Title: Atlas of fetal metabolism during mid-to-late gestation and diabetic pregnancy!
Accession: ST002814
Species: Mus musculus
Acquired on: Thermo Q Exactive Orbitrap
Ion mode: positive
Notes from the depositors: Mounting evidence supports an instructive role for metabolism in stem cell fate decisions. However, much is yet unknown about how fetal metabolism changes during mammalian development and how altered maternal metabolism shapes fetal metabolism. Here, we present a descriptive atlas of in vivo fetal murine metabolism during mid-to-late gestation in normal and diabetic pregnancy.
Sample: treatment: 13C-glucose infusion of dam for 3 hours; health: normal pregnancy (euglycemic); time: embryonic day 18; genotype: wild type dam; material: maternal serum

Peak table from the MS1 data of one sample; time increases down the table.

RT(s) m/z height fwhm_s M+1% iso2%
1547 309.325 5.3e3 64 - -
1547 241.144 4.1e3 21 - -
1547 140.070 3.9e3 28 - -
1558 343.204 5.1e3 29 - -
1558 268.153 4.4e3 147 - -
1558 452.393 4.2e3 46 - -
1558 224.091 4.2e3 21 - -
1558 209.194 4.0e3 35 - -
1561 212.176 3.8e4 42 - -
1561 104.099 5.8e3 74 - -
1561 327.076 5.3e3 67 - -
1561 232.190 4.7e3 60 - -
1561 371.314 4.5e3 60 - -
1561 141.051 4.1e3 46 - -
1561 241.216 3.9e3 28 - -
1561 194.128 3.7e3 32 - -
1565 171.120 7.4e3 39 - -
1568 212.108 8.5e3 53 - -
1568 212.077 6.4e3 85 - -
1568 141.127 4.8e3 204 - -
1568 209.059 4.8e3 35 - -
1572 242.174 4.3e3 66 - -
1575 170.154 4.3e3 132 - -
1575 200.172 4.0e3 28 - -
1579 214.216 6.4e3 28 - -
1579 201.148 5.2e3 263 - -
1579 388.341 4.8e3 73 - -
1579 247.226 4.7e3 171 - -
1579 152.070 4.2e3 46 - -
1582 212.179 2.4e4 35 - -
1582 264.252 4.4e3 42 - -
1586 200.237 8.4e3 77 - -
1586 213.195 7.3e3 53 - -
1586 161.096 4.6e3 35 - -
1586 210.185 4.4e3 77 - -
1586 199.096 4.3e3 56 - -
1589 158.190 4.5e4 63 10 -
1589 186.221 3.9e4 117 14 -
1589 174.185 5.9e3 49 - -
1589 226.159 5.0e3 84 - -
